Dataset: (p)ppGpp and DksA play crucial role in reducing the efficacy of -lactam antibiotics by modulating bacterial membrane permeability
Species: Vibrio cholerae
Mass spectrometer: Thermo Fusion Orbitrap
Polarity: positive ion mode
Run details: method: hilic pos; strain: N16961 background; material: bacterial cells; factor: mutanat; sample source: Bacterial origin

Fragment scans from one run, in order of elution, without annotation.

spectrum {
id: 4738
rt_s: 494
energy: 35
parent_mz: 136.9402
mz | Abund
:--- | :---
66.900 | 86
75.889 | 87
79.094 | 94
96.887 | 82
119.036 | 100
119.054 | 74
}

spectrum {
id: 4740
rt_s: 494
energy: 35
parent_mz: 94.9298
mz | Abund
:--- | :---
52.704 | 93
55.653 | 99
60.776 | 100
87.839 | 84
}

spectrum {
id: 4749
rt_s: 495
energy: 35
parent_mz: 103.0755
mz | Abund
:--- | :---
69.070 | 10
74.913 | 2
79.010 | 2
86.097 | 100
}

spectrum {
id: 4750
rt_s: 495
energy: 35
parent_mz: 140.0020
mz | Abund
:--- | :---
50.691 | 59
52.326 | 55
52.450 | 53
60.101 | 49
68.860 | 49
69.034 | 100
84.129 | 56
}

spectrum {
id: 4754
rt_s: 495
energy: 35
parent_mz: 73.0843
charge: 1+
mz | Abund
:--- | :---
51.574 | 32
54.869 | 32
57.389 | 32
65.770 | 34
67.408 | 30
70.818 | 31
73.084 | 100
}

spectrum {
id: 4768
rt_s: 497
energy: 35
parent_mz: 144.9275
mz | Abund
:--- | :---
54.018 | 68
70.021 | 62
72.081 | 100
83.516 | 68
89.383 | 58
118.376 | 60
}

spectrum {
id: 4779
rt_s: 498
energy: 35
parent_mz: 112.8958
mz | Abund
:--- | :---
52.962 | 33
72.081 | 100
88.906 | 33
}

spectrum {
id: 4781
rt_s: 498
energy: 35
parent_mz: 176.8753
mz | Abund
:--- | :---
58.063 | 31
108.930 | 30
117.881 | 31
176.876 | 100
}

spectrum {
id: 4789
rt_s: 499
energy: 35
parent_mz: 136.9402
mz | Abund
:--- | :---
60.889 | 74
81.070 | 100
95.086 | 91
128.901 | 70
128.992 | 63
}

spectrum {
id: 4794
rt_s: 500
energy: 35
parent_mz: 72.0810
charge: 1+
mz | Abund
:--- | :---
62.055 | 1
68.237 | 1
72.081 | 100
}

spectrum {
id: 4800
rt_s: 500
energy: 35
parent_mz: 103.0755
mz | Abund
:--- | :---
54.718 | 2
69.070 | 16
80.389 | 2
86.097 | 100
99.254 | 3
}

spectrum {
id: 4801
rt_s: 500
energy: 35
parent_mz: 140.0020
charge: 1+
mz | Abund
:--- | :---
50.610 | 42
55.405 | 42
65.879 | 42
69.034 | 100
77.457 | 48
83.553 | 39
88.997 | 42
96.557 | 51
96.644 | 39
107.400 | 44
136.812 | 40
}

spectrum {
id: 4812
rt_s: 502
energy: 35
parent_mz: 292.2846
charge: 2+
mz | Abund
:--- | :---
57.034 | 3
57.070 | 40
59.050 | 100
69.070 | 2
71.086 | 47
83.086 | 3
85.102 | 49
99.117 | 3
117.092 | 19
135.102 | 14
141.164 | 4
160.902 | 4
176.876 | 3
275.259 | 4
}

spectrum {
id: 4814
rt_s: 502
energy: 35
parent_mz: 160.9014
mz | Abund
:--- | :---
72.081 | 100
124.064 | 27
156.201 | 26
160.902 | 80
}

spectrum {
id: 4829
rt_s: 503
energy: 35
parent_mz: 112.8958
mz | Abund
:--- | :---
58.012 | 34
68.982 | 29
72.081 | 100
88.091 | 33
104.876 | 32
111.142 | 37
}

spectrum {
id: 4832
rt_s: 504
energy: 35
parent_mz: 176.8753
mz | Abund
:--- | :---
50.778 | 22
64.660 | 27
76.016 | 28
76.644 | 26
104.527 | 27
107.559 | 27
114.407 | 23
122.638 | 24
131.512 | 29
173.525 | 45
173.549 | 85
173.560 | 24
176.876 | 100
}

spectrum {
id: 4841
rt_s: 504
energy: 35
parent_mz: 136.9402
mz | Abund
:--- | :---
81.070 | 100
90.089 | 45
119.036 | 72
129.044 | 49
}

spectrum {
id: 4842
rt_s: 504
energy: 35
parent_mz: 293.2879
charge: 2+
mz | Abund
:--- | :---
52.196 | 7
57.070 | 48
58.073 | 21
59.050 | 100
60.053 | 23
63.580 | 8
66.268 | 8
68.873 | 9
68.972 | 8
71.086 | 45
71.924 | 8
72.089 | 24
82.873 | 8
85.102 | 44
86.105 | 23
87.407 | 8
90.383 | 7
96.154 | 8
101.195 | 8
104.472 | 7
117.091 | 21
118.095 | 10
149.024 | 43
149.972 | 9
149.979 | 13
149.994 | 12
150.001 | 10
160.902 | 24
173.536 | 13
176.876 | 11
182.553 | 8
229.545 | 9
296.162 | 9
438.293 | 9
571.837 | 9
}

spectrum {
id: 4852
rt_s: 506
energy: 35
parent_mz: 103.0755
mz | Abund
:--- | :---
58.924 | 3
69.010 | 3
69.070 | 13
86.097 | 100
}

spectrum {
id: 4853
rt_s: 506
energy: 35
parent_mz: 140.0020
mz | Abund
:--- | :---
50.704 | 58
59.008 | 49
62.995 | 51
69.034 | 100
104.806 | 66
}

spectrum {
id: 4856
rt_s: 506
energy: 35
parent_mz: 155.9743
mz | Abund
:--- | :---
54.080 | 25
83.061 | 41
93.045 | 34
110.072 | 100
114.092 | 55
145.994 | 26
}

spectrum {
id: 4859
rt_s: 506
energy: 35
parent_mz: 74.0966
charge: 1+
mz | Abund
:--- | :---
73.084 | 31
74.060 | 25
74.097 | 100
}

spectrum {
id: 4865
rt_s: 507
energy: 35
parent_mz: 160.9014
mz | Abund
:--- | :---
52.360 | 31
53.099 | 37
64.446 | 35
71.611 | 30
72.081 | 74
77.470 | 34
78.215 | 32
82.637 | 32
83.073 | 37
93.202 | 36
116.748 | 38
127.697 | 38
150.443 | 35
158.589 | 37
160.902 | 100
}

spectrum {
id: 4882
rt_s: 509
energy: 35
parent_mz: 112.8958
mz | Abund
:--- | :---
57.908 | 48
72.081 | 100
101.903 | 51
}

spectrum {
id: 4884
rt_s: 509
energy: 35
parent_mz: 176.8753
mz | Abund
:--- | :---
70.066 | 32
79.066 | 30
119.000 | 29
162.975 | 27
172.052 | 32
176.876 | 100
}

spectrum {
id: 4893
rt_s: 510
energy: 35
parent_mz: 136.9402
mz | Abund
:--- | :---
81.070 | 100
101.997 | 66
119.035 | 72
}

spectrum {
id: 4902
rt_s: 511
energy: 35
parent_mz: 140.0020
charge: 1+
mz | Abund
:--- | :---
69.034 | 100
76.700 | 62
102.849 | 64
107.267 | 64
114.410 | 64
125.623 | 66
128.966 | 74
}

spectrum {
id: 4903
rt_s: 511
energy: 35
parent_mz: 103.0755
mz | Abund
:--- | :---
53.206 | 3
59.560 | 3
65.328 | 3
69.070 | 10
70.204 | 3
86.097 | 100
}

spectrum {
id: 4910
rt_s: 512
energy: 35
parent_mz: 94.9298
mz | Abund
:--- | :---
56.910 | 94
64.916 | 89
84.012 | 96
94.930 | 100
}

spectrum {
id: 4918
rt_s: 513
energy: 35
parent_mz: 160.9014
mz | Abund
:--- | :---
50.505 | 41
53.073 | 42
60.501 | 49
72.081 | 60
108.344 | 39
108.696 | 44
144.382 | 46
160.902 | 100
}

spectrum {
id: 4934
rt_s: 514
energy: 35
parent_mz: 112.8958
mz | Abund
:--- | :---
70.065 | 100
71.956 | 33
72.081 | 71
107.866 | 28
}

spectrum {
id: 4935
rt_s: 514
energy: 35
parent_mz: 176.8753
mz | Abund
:--- | :---
60.056 | 50
70.065 | 49
71.069 | 100
135.905 | 20
176.876 | 85
}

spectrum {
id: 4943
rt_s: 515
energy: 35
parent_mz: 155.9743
mz | Abund
:--- | :---
53.483 | 26
55.389 | 24
58.851 | 22
76.254 | 25
83.061 | 28
101.326 | 26
110.072 | 100
114.092 | 51
}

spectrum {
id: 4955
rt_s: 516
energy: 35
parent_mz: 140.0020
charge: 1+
mz | Abund
:--- | :---
50.757 | 100
53.683 | 95
68.367 | 95
86.104 | 100
97.816 | 99
134.680 | 85
}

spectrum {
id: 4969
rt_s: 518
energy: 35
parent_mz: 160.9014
mz | Abund
:--- | :---
55.906 | 31
75.285 | 30
80.556 | 28
115.769 | 35
134.582 | 31
160.902 | 100
}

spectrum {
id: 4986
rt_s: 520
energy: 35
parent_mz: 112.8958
mz | Abund
:--- | :---
52.002 | 20
70.065 | 100
72.081 | 55
}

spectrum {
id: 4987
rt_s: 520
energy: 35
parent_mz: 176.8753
mz | Abund
:--- | :---
70.065 | 100
71.069 | 64
71.938 | 22
124.135 | 23
176.876 | 98
}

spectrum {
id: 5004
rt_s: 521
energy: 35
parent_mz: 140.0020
mz | Abund
:--- | :---
51.439 | 94
56.823 | 68
57.874 | 75
62.282 | 72
62.366 | 80
69.034 | 100
70.705 | 78
98.735 | 79
116.307 | 90
119.726 | 91
125.329 | 75
}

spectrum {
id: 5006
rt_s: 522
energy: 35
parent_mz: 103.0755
mz | Abund
:--- | :---
53.383 | 3
55.179 | 2
56.480 | 3
62.420 | 3
64.258 | 3
69.070 | 11
84.272 | 3
86.097 | 100
92.990 | 3
}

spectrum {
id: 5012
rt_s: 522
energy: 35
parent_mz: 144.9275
mz | Abund
:--- | :---
62.897 | 40
62.934 | 39
72.081 | 100
86.060 | 95
}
